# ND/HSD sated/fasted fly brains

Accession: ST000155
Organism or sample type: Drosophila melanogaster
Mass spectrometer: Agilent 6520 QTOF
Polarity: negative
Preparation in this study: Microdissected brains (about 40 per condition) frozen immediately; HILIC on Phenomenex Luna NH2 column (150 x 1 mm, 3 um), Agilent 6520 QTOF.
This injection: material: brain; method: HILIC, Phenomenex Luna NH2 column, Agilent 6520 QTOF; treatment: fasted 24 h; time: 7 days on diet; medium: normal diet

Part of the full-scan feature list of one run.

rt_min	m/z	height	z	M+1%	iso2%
5.18	339.211	1.1e3	-	-	-
5.18	261.057	7.9e2	-	-	-
5.18	266.151	6.8e2	-	-	-
5.19	210.917	1.1e3	-	-	-
5.19	939.498	7.6e2	-	-	-
5.21	112.985	7.6e2	-	-	-
5.21	849.563	7.2e2	1	61	-
5.23	883.528	1.4e3	-	-	-
5.23	312.169	6.5e2	-	-	-
5.24	258.920	1.6e3	-	-	-
5.24	663.330	6.7e2	-	-	-
5.26	379.080	9.9e2	-	-	-
5.26	297.268	9.6e2	-	-	-
5.28	353.213	1.7e3	-	-	-
5.28	239.073	6.4e2	-	-	-
5.29	897.494	1.4e3	1	42	52
5.29	171.101	8.1e2	-	-	-
5.33	352.856	6.4e2	-	-	-
5.34	849.558	1.0e3	-	-	-
5.36	897.487	1.3e3	-	-	-
5.36	363.232	7.5e2	-	-	-
5.36	280.386	7.0e2	-	-	-
5.36	1176.239	6.8e2	-	-	-
5.36	1016.985	6.5e2	-	-	-
5.38	1030.012	1.5e3	-	-	-
5.38	120.039	1.5e3	-	-	-
5.38	895.474	1.2e3	1	58	-
5.38	807.991	1.1e3	-	-	-
5.38	969.001	9.4e2	-	-	-
5.38	908.054	8.3e2	-	-	-
5.38	794.006	7.6e2	-	-	-
5.38	1062.020	7.0e2	-	-	-
5.38	866.009	6.7e2	-	-	-
5.38	605.996	6.7e2	-	-	-
5.38	727.993	6.6e2	-	-	-
5.39	847.544	1.5e3	-	-	-
5.39	917.487	8.7e2	1	48	-
5.39	939.512	8.5e2	2	61	-
5.39	225.183	7.5e2	-	-	-
5.41	882.518	1.5e3	-	-	-
5.41	277.366	8.5e2	-	-	-
5.41	898.491	7.5e2	-	-	-
5.44	337.223	2.0e3	-	-	-
5.44	373.204	1.1e3	-	-	-
5.44	339.208	1.1e3	-	-	-
5.44	941.521	9.5e2	-	-	-
5.44	258.240	9.3e2	-	-	-
5.46	249.026	7.5e2	-	-	-
5.48	342.110	8.1e2	-	-	-
5.48	919.483	6.6e2	1	49	-
5.48	915.482	6.4e2	1	72	-
5.49	335.220	8.1e2	-	-	-
5.51	224.056	1.4e3	-	-	-
5.51	821.525	1.0e3	-	-	-
5.51	917.477	9.1e2	-	-	-
5.53	880.505	1.4e3	-	-	-
5.53	177.040	1.0e3	-	-	-
5.53	350.207	9.7e2	-	-	-
5.53	939.499	9.3e2	1	51	-
5.53	253.017	6.6e2	-	-	-
5.56	285.099	1.8e3	-	-	-
5.56	208.070	1.4e3	-	-	-
5.56	845.522	1.4e3	1	57	-
5.56	379.247	1.0e3	-	-	-
5.56	176.982	9.7e2	-	-	-
5.56	915.472	7.9e2	-	-	-
5.59	337.213	1.9e3	-	-	-
5.59	292.888	8.2e2	-	-	-
5.59	254.364	7.7e2	-	-	-
5.61	877.485	1.1e3	-	-	-
5.61	819.511	7.1e2	-	-	-
5.63	233.046	8.8e2	-	-	-
5.63	121.028	8.5e2	-	-	-
5.63	846.522	8.2e2	-	-	-
5.63	129.092	6.8e2	-	-	-
5.64	297.243	1.8e3	1	22	-
5.66	810.519	8.6e2	-	-	-
5.66	939.509	6.4e2	1	68	-
5.68	265.148	1.5e3	-	-	-
5.68	493.256	8.1e2	-	-	-
5.69	177.040	8.1e2	-	-	-
5.69	843.503	8.1e2	-	-	-
5.69	339.204	7.2e2	-	-	-
5.73	545.119	8.4e2	-	-	-
5.74	311.174	1.0e3	-	-	-
5.74	209.069	6.6e2	-	-	-
5.74	230.210	6.4e2	-	-	-
5.76	353.212	6.9e2	-	-	-
5.76	134.971	6.7e2	-	-	-
5.76	855.973	6.4e2	-	-	-
5.79	335.213	8.4e2	-	-	-
5.84	439.269	6.6e2	-	-	-
5.88	435.080	1.5e3	-	-	-
5.88	485.280	8.7e2	-	-	-
5.88	261.057	8.7e2	-	-	-
5.88	453.287	6.7e2	-	-	-
5.89	336.900	1.7e3	-	-	-
5.91	193.054	1.3e3	-	-	-
5.91	803.470	9.8e2	-	-	-
5.93	210.920	1.8e3	-	-	-
